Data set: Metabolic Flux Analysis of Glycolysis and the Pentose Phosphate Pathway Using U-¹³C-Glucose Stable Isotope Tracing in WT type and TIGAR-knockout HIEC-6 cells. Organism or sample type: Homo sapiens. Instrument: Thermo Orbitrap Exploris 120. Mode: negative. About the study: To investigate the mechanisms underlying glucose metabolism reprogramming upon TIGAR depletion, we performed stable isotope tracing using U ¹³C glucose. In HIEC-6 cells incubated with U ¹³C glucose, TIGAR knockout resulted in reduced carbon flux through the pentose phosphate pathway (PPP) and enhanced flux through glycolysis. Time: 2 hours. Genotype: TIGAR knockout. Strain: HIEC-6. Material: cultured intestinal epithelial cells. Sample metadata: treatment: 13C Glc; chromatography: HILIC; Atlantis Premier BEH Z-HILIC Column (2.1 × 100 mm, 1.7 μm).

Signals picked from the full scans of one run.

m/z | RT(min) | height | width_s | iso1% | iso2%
215.8595 | 6.13 | 3.9e5 | 5 | - | -
572.0266 | 6.13 | 1.9e5 | 2 | - | -
218.8519 | 6.14 | 1.6e6 | 5 | 9 | -
274.8722 | 6.14 | 5.7e5 | 3 | - | -
197.8950 | 6.14 | 3.3e5 | 2 | - | -
178.8441 | 6.14 | 2.5e5 | 9 | - | -
296.8202 | 6.14 | 1.8e6 | 2 | 23 | 6
276.8205 | 6.14 | 1.5e6 | 3 | 28 | 6
194.9274 | 6.14 | 5.2e5 | 1 | - | -
197.8854 | 6.14 | 4.5e5 | 2 | - | -
178.8843 | 6.14 | 4.4e5 | 3 | - | -
99.9257 | 6.14 | 4.4e5 | 45 | - | -
200.8512 | 6.14 | 4.1e5 | 3 | - | -
278.8096 | 6.14 | 3.8e5 | 1 | 20 | -
168.9893 | 6.14 | 3.3e5 | 45 | - | -
137.8919 | 6.14 | 3.2e5 | 17 | - | -
98.9559 | 6.14 | 3.1e5 | 2 | - | -
174.9374 | 6.14 | 2.9e5 | 2 | - | -
318.8674 | 6.14 | 2.7e5 | 2 | 24 | -
213.8988 | 6.14 | 2.3e5 | 2 | - | -
194.8910 | 6.14 | 2.3e5 | 1 | - | -
179.8825 | 6.14 | 2.2e5 | 1 | - | -
404.9042 | 6.14 | 2.0e5 | 2 | 25 | -
274.8261 | 6.14 | 1.8e5 | 2 | - | -
292.8367 | 6.15 | 1.3e6 | 3 | 13 | 7
314.7846 | 6.15 | 3.6e5 | 2 | 27 | -
372.8083 | 6.15 | 3.4e5 | 2 | 26 | -
234.8199 | 6.15 | 2.6e5 | 2 | - | -
354.7978 | 6.15 | 1.9e5 | 2 | 33 | -
297.8289 | 6.15 | 1.7e5 | 2 | - | -
199.8510 | 6.15 | 1.6e6 | 3 | - | -
316.8901 | 6.15 | 3.2e5 | 12 | 27 | -
180.8421 | 6.15 | 2.9e5 | 7 | - | -
135.8948 | 6.16 | 9.4e5 | 19 | - | -
114.9341 | 6.16 | 6.7e5 | 2 | - | -
191.9838 | 6.16 | 6.3e5 | 4 | 9 | -
194.9004 | 6.16 | 2.0e5 | 3 | - | -
336.8781 | 6.16 | 1.8e5 | 3 | - | -
117.9288 | 6.16 | 1.3e6 | 2 | - | -
594.0951 | 6.16 | 4.5e5 | 2 | 13 | -
588.0749 | 6.16 | 4.4e5 | 2 | 20 | -
114.9341 | 6.17 | 7.5e5 | 4 | - | -
117.9287 | 6.17 | 1.6e6 | 5 | - | -
176.8953 | 6.18 | 1.0e6 | 3 | - | -
191.9838 | 6.18 | 6.3e5 | 1 | - | -
177.9031 | 6.18 | 3.7e5 | 7 | - | -
350.8604 | 6.18 | 1.6e5 | 6 | - | -
236.9712 | 6.19 | 1.2e6 | 8 | - | -
192.9114 | 6.19 | 1.1e6 | 3 | - | -
141.0169 | 6.19 | 8.6e5 | 7 | - | -
118.9269 | 6.20 | 4.1e5 | 1 | - | -
370.9226 | 6.20 | 1.7e5 | 5 | - | -
176.8953 | 6.21 | 1.0e6 | 5 | - | -
192.9114 | 6.21 | 1.2e6 | 2 | - | -
191.9838 | 6.21 | 6.3e5 | 4 | - | -
485.1988 | 6.21 | 6.2e5 | 9 | - | -
240.8708 | 6.22 | 1.6e5 | 14 | - | -
134.0472 | 6.22 | 3.4e5 | 4 | - | -
259.0224 | 6.22 | 3.2e5 | 2 | - | -
201.0255 | 6.23 | 3.2e5 | 3 | - | -
317.7792 | 6.24 | 4.8e5 | 11 | - | -
216.8467 | 6.24 | 1.9e5 | 3 | - | -
660.8832 | 6.25 | 4.7e5 | 7 | 22 | -
682.8651 | 6.25 | 2.9e5 | 8 | 30 | -
117.9287 | 6.25 | 1.1e6 | 2 | - | -
197.8949 | 6.25 | 9.2e5 | 1 | - | -
584.8880 | 6.25 | 6.9e5 | 7 | - | -
583.8901 | 6.25 | 3.1e5 | 7 | - | -
659.8853 | 6.25 | 2.4e5 | 7 | - | -
266.9090 | 6.25 | 2.1e5 | 8 | - | -
644.9093 | 6.25 | 2.1e5 | 7 | - | -
275.0885 | 6.25 | 1.9e5 | 2 | - | -
178.8843 | 6.25 | 1.2e6 | 4 | - | -
296.8201 | 6.25 | 9.8e5 | 5 | - | -
280.4504 | 6.25 | 7.6e5 | 4 | - | -
198.8932 | 6.25 | 2.7e5 | 4 | - | -
573.8972 | 6.25 | 2.5e5 | 4 | - | -
287.9210 | 6.25 | 2.1e5 | 3 | - | -
573.3987 | 6.25 | 1.9e5 | 5 | - | -
280.9493 | 6.26 | 1.4e6 | 5 | 22 | -
158.9391 | 6.26 | 1.3e6 | 15 | 3 | 5
482.9395 | 6.26 | 9.9e5 | 5 | - | -
427.8514 | 6.26 | 6.9e5 | 5 | - | -
621.9293 | 6.26 | 6.4e5 | 4 | 58 | 39
588.9812 | 6.26 | 6.2e5 | 4 | - | -
194.9007 | 6.26 | 4.8e5 | 2 | - | -
545.4313 | 6.26 | 4.6e5 | 3 | 44 | -
193.0264 | 6.26 | 4.1e5 | 2 | 22 | 24
563.4059 | 6.26 | 3.7e5 | 4 | 24 | -
256.8616 | 6.26 | 3.6e5 | 5 | - | -
605.9133 | 6.26 | 2.6e5 | 3 | - | -
533.9484 | 6.26 | 2.4e5 | 4 | - | -
815.9049 | 6.26 | 2.1e5 | 2 | 128 | -
500.9500 | 6.26 | 1.9e5 | 5 | - | -
444.9341 | 6.26 | 1.7e5 | 3 | - | -
274.8722 | 6.26 | 1.4e6 | 5 | - | -
263.4753 | 6.26 | 1.1e6 | 4 | 18 | -
304.9790 | 6.26 | 4.9e5 | 16 | 20 | -
410.9139 | 6.26 | 4.1e5 | 3 | - | -
168.9893 | 6.26 | 3.9e5 | 5 | - | -
592.9958 | 6.26 | 3.9e5 | 4 | 29 | -
534.4477 | 6.26 | 3.6e5 | 3 | 46 | -
431.0389 | 6.26 | 2.8e5 | 4 | - | -
275.8722 | 6.26 | 2.4e5 | 4 | - | -
283.4577 | 6.26 | 2.2e5 | 3 | - | -
565.9007 | 6.26 | 2.2e5 | 5 | - | -
625.9340 | 6.26 | 2.1e5 | 4 | - | -
549.9521 | 6.26 | 1.9e5 | 4 | - | -
201.0255 | 6.27 | 1.0e6 | 2 | 11 | 16
567.9229 | 6.27 | 9.7e5 | 6 | 22 | -
527.9578 | 6.27 | 6.4e5 | 4 | 25 | 21
566.9253 | 6.27 | 6.1e5 | 4 | - | -
562.4072 | 6.27 | 5.5e5 | 4 | - | -
111.0088 | 6.27 | 2.8e5 | 4 | - | -
179.8844 | 6.27 | 1.9e5 | 3 | - | -
191.0197 | 6.27 | 7.5e5 | 3 | - | -
481.9418 | 6.27 | 6.8e5 | 5 | - | -
516.9731 | 6.27 | 4.1e5 | 3 | 43 | -
589.9757 | 6.27 | 3.9e5 | 4 | - | -
376.0228 | 6.27 | 3.5e5 | 5 | - | -
545.9318 | 6.27 | 2.6e5 | 4 | 78 | -
297.8202 | 6.27 | 2.4e5 | 5 | - | -
609.9609 | 6.27 | 2.4e5 | 5 | - | -
798.9303 | 6.27 | 2.2e5 | 2 | 65 | -
544.9325 | 6.27 | 2.1e5 | 4 | - | -
643.9115 | 6.27 | 2.0e5 | 6 | - | -
198.8991 | 6.27 | 1.9e5 | 3 | - | -
838.3835 | 6.27 | 1.9e5 | 2 | 39 | -
549.9397 | 6.27 | 1.8e5 | 4 | - | -
264.4739 | 6.27 | 1.7e5 | 3 | - | -
346.0558 | 6.27 | 1.7e5 | 5 | - | -
158.9391 | 6.28 | 1.2e6 | 6 | - | -
527.9703 | 6.28 | 1.0e6 | 4 | 11 | -
392.9033 | 6.28 | 7.6e5 | 4 | - | -
193.0264 | 6.28 | 3.8e5 | 2 | - | -
194.9086 | 6.28 | 2.8e5 | 2 | - | -
483.9362 | 6.28 | 2.8e5 | 5 | - | -
278.8096 | 6.28 | 2.4e5 | 5 | 23 | -
827.3932 | 6.28 | 2.4e5 | 3 | 73 | -
565.4148 | 6.28 | 2.0e5 | 4 | 61 | -
556.4241 | 6.28 | 1.8e5 | 4 | 55 | -
192.9114 | 6.28 | 9.2e5 | 2 | - | -
201.0255 | 6.28 | 9.0e5 | 4 | 12 | -
96.9696 | 6.28 | 8.0e5 | 2 | - | -
217.0030 | 6.28 | 7.6e5 | 7 | - | -
218.9422 | 6.28 | 4.9e5 | 12 | - | -
200.8512 | 6.28 | 3.6e5 | 8 | - | -
426.8537 | 6.28 | 3.1e5 | 5 | - | -
281.4521 | 6.28 | 1.6e5 | 2 | - | -
117.9287 | 6.29 | 9.6e5 | 2 | - | -
216.8567 | 6.29 | 4.7e5 | 3 | - | -
447.0626 | 6.29 | 2.5e5 | 4 | - | -
525.0059 | 6.29 | 1.6e5 | 3 | - | -
176.8953 | 6.30 | 8.7e5 | 3 | - | -
191.0197 | 6.30 | 4.9e5 | 2 | - | -
215.8595 | 6.30 | 3.2e5 | 9 | - | -
78.9590 | 6.30 | 1.7e6 | 2 | - | -
482.9948 | 6.30 | 2.7e5 | 5 | 35 | 19
216.8469 | 6.30 | 2.0e5 | 4 | - | -
481.0003 | 6.30 | 6.2e5 | 5 | - | -
346.9823 | 6.30 | 6.1e5 | 2 | - | -
216.8481 | 6.30 | 1.8e5 | 3 | - | -
192.9114 | 6.31 | 8.8e5 | 2 | - | -
229.0466 | 6.31 | 6.5e5 | 2 | 9 | -
437.9915 | 6.31 | 5.7e5 | 2 | 15 | -
247.0572 | 6.31 | 3.5e5 | 2 | - | -
338.0664 | 6.31 | 1.6e6 | 2 | 11 | 6
481.9979 | 6.31 | 8.0e5 | 4 | - | -
116.9269 | 6.31 | 1.7e5 | 3 | - | -
314.7846 | 6.33 | 2.4e5 | 8 | - | -
216.8606 | 6.33 | 1.7e5 | 8 | - | -
316.7790 | 6.33 | 1.1e6 | 11 | - | -
168.9893 | 6.33 | 3.5e5 | 11 | - | -
117.9287 | 6.34 | 1.4e6 | 4 | - | -
192.9114 | 6.35 | 8.3e5 | 2 | - | -
296.8292 | 6.35 | 3.4e5 | 16 | - | -
216.8596 | 6.35 | 2.8e5 | 11 | - | -
200.8512 | 6.35 | 2.7e5 | 8 | - | -
261.0728 | 6.37 | 2.5e5 | 3 | - | -
137.8919 | 6.38 | 3.1e5 | 6 | - | -
178.8441 | 6.38 | 1.9e5 | 19 | - | -
402.0109 | 6.38 | 1.8e5 | 4 | - | -
295.8311 | 6.39 | 1.4e6 | 17 | - | -
276.8205 | 6.39 | 6.0e5 | 17 | - | -
191.9838 | 6.39 | 4.9e5 | 1 | - | -
275.0885 | 6.39 | 2.2e5 | 3 | - | -
271.0572 | 6.39 | 2.1e5 | 2 | - | -
409.9810 | 6.39 | 2.4e5 | 2 | - | -
376.0431 | 6.39 | 3.2e5 | 2 | 12 | -
117.9288 | 6.40 | 1.4e6 | 2 | - | -
132.9004 | 6.40 | 3.6e5 | 2 | - | -
176.8955 | 6.41 | 8.1e5 | 1 | - | -
96.9696 | 6.41 | 5.7e5 | 3 | - | -
194.9093 | 6.41 | 2.7e5 | 1 | - | -
192.9114 | 6.41 | 1.0e6 | 6 | - | -
114.9341 | 6.42 | 6.7e5 | 9 | - | -
610.0899 | 6.42 | 3.5e5 | 3 | 15 | -
194.9009 | 6.42 | 1.6e5 | 3 | - | -
118.9269 | 6.42 | 4.0e5 | 4 | 5 | -
176.8953 | 6.43 | 9.2e5 | 4 | - | -
